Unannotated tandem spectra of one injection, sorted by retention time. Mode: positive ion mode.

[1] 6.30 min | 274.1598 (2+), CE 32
other peaks, below 10% | 247.1435, 193.1154
main peaks, above 10% of base peak | 265.6569, 265.1544, 256.6509, 256.1493, 242.6534, 242.1518, 233.6485, 233.1466, 224.1416, 186.1076, 184.1102, 110.0714

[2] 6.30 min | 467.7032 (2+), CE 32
other peaks, below 10% | 499.2921, 467.7058, 437.1926, 424.1825, 392.1185, 389.6668, 375.6792, 229.1555, 110.0712, 84.0451
main peaks, above 10% of base peak | 446.2090, 445.7084, 389.1660, 70.0652

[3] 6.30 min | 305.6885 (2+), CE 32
other peaks, below 10% | 427.2947, 399.2983, 255.6706
main peaks, above 10% of base peak | 435.3202, 418.3090, 417.3112, 334.2374, 287.6774, 273.6813, 233.1584, 148.0603, 130.0500, 102.0552, 84.0445

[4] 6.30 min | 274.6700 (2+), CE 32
other peaks, below 10% | 247.1445, 193.1154
main peaks, above 10% of base peak | 265.6567, 265.1547, 256.6511, 256.1494, 242.6537, 242.1520, 233.6485, 233.1467, 224.1416, 186.1080, 184.1104, 110.0715

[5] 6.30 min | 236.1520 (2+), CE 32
other peaks, below 10% | 175.1195, 149.1075, 116.0844, 69.0701
main peaks, above 10% of base peak | 236.1521, 227.1479, 214.1575, 187.1150, 180.1074, 158.1135, 145.0865, 114.1027, 112.0869, 70.0653

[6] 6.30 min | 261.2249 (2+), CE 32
other peaks, below 10% | 464.3831, 394.3154, 376.2869, 252.2065, 215.1772, 201.1807
main peaks, above 10% of base peak | 393.3112, 261.2252, 253.2132, 252.7115, 224.1836, 112.1121, 84.0808, 58.0654

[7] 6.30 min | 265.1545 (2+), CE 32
main peaks, above 10% of base peak | 265.1528, 256.6512, 256.1492, 242.6532, 242.1519, 233.6482, 233.1465, 224.1413, 121.0844, 120.0808, 118.0754, 117.0740, 116.0706, 110.0713

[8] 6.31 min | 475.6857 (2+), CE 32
other peaks, below 10% | 432.1718, 375.1483, 309.1208, 110.0713, 86.0968
main peaks, above 10% of base peak | 454.1906, 453.6903, 445.1837, 444.6856, 397.1500, 364.1196, 310.0812, 254.1244, 70.0653

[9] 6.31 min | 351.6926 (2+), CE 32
other peaks, below 10% | 228.1336, 129.1021
main peaks, above 10% of base peak | 351.6978, 311.6639, 243.1357, 242.1499, 213.1160, 197.1294, 171.1148, 132.1028, 110.0718, 101.0716, 86.0965, 84.0445

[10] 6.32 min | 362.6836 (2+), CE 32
other peaks, below 10% | 362.6826, 145.0489
main peaks, above 10% of base peak | 611.2802, 554.2441, 498.1885, 335.0671, 171.1129, 165.0919, 137.0958, 119.0851, 110.0708, 86.0965, 85.0284, 84.0810

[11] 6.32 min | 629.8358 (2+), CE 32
other peaks, below 10% | 599.8231, 598.8387, 496.2401, 490.2640, 130.0501, 127.0870
main peaks, above 10% of base peak | 608.3395, 607.8422, 599.3293, 234.1082, 186.1242, 147.0767, 129.1024, 110.0966

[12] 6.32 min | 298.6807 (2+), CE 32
main peaks, above 10% of base peak | 417.3108, 301.0593, 290.1774, 289.6754, 281.0511, 280.6704, 271.6646, 257.6678, 248.6626, 235.6724, 165.1139, 134.0448, 88.0395, 84.0810

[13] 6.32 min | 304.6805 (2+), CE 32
other peaks, below 10% | 425.2808, 272.6732, 130.0502, 84.0809
main peaks, above 10% of base peak | 296.1774, 295.6756, 287.1721, 286.6703, 277.6646, 263.6677, 254.6625, 240.6649, 102.0551, 84.0445

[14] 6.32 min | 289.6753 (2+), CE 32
main peaks, above 10% of base peak | 427.2963, 417.3110, 399.3010, 334.2379, 289.6756, 280.6709, 257.6674, 248.6625, 239.6561, 235.6726, 134.0449, 116.0343, 88.0394, 84.0807

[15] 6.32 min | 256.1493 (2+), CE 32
other peaks, below 10% | 237.6568, 219.1500, 186.1076, 177.1026, 163.1060
main peaks, above 10% of base peak | 256.1495, 247.1430, 242.6538, 242.1519, 233.6484, 233.1466, 224.1411, 184.1101, 110.0715

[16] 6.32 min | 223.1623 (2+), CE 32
other peaks, below 10% | 428.2907, 227.0220, 226.0432, 214.6583, 214.1570, 209.0117, 167.1183, 158.1130, 114.1026, 111.0914
main peaks, above 10% of base peak | 225.0430, 223.1628, 207.0321

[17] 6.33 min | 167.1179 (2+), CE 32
other peaks, below 10% | 120.9428, 116.9857, 92.9482, 75.9452, 58.9430
main peaks, above 10% of base peak | 152.9699, 134.9587, 132.9423, 106.9638, 104.9483, 91.9404, 88.9532, 84.9598, 74.9376

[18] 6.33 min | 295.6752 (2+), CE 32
other peaks, below 10% | 425.2825, 264.1691
main peaks, above 10% of base peak | 295.6754, 287.1724, 286.6703, 277.6652, 272.6728, 263.6673, 254.6612, 240.6644, 130.0502, 102.0549, 84.0809, 84.0445

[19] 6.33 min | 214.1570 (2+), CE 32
other peaks, below 10% | 186.9356, 185.9260, 182.9420, 168.9247, 149.1084, 123.0915, 116.0843, 114.1028
main peaks, above 10% of base peak | 214.1573, 203.9380, 201.9234, 183.9123, 165.1206, 158.1127

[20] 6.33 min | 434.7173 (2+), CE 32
other peaks, below 10% | 426.2080, 141.0659, 88.0394, 84.0444, 72.0807
main peaks, above 10% of base peak | 640.2780, 229.1553, 201.1251, 129.1029, 113.0713, 110.0718, 86.0966, 84.0808, 70.0653

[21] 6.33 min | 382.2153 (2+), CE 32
main peaks, above 10% of base peak | 413.2136, 382.2138, 374.1963, 373.7051, 373.2088, 364.2102, 297.1876, 156.0771, 129.1026, 110.0716, 102.0553, 84.0809, 84.0446, 70.0654

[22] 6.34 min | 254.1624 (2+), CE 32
other peaks, below 10% | 223.6664, 214.6614, 201.1138
main peaks, above 10% of base peak | 245.6593, 245.1562, 236.6533, 236.1521, 223.1627, 214.1570, 180.1054, 167.1189, 158.1125, 114.1042, 70.0656

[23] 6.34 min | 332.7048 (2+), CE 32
main peaks, above 10% of base peak | 332.7030, 324.1767, 323.6965, 319.0951, 315.1952, 314.6950, 314.1758, 305.6877, 156.0779, 152.0567, 110.0711, 84.0805, 72.0808, 70.0651

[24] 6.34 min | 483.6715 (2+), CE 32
main peaks, above 10% of base peak | 462.2311, 439.3438, 354.2559, 239.1508, 201.1230, 136.0761, 129.1035, 110.0715, 101.0710, 86.0967, 85.0842, 84.0812, 84.0440, 70.0654

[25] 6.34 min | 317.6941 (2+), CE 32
main peaks, above 10% of base peak | 309.1904, 308.6895, 300.1856, 299.6840, 297.1890, 290.6784, 284.1719, 266.1613, 156.0769, 147.1142, 130.0866, 129.1028, 110.0715, 84.0809

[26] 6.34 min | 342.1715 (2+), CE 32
other peaks, below 10% | 333.2066, 229.1183, 202.1258, 183.1147, 156.1022, 141.1018, 88.0395, 84.0807
main peaks, above 10% of base peak | 455.2250, 269.1609, 201.1233, 156.0770, 110.0714, 86.0964

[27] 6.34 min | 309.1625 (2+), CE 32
other peaks, below 10% | 268.6508, 266.1623, 221.1052, 84.0809
main peaks, above 10% of base peak | 300.6595, 300.1570, 299.6831, 291.6531, 291.1518, 284.1710, 277.1550, 268.1489, 156.0771, 110.0714

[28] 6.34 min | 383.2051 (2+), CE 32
other peaks, below 10% | 609.3018, 591.2950, 365.1958, 318.1546, 304.1613, 262.1290, 175.1195, 116.0706, 112.0871, 71.0492
main peaks, above 10% of base peak | 383.2057, 374.7014, 374.2001, 70.0653

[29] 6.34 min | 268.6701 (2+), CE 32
main peaks, above 10% of base peak | 479.3058, 462.2992, 461.3010, 420.2491, 416.2832, 259.6648, 250.6608, 245.1771, 136.0624, 121.0843, 120.0809, 99.0806, 84.0811, 81.0698

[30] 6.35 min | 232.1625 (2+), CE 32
main peaks, above 10% of base peak | 391.2585, 223.1568, 214.6529, 214.1515, 201.1620, 192.1568, 188.1174, 174.1202, 167.1119, 166.1226, 165.1148, 152.1257, 84.0808, 55.0545

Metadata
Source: Homo sapiens
Mass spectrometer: Thermo Q Exactive HF-X Orbitrap
Preparation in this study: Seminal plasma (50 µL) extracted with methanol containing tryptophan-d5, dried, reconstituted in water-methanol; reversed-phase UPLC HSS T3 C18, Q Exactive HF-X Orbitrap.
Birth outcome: Not-live birth
Material: seminal plasma
Clinical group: low semen quality
Sample: seminal quality: LSQ
Project: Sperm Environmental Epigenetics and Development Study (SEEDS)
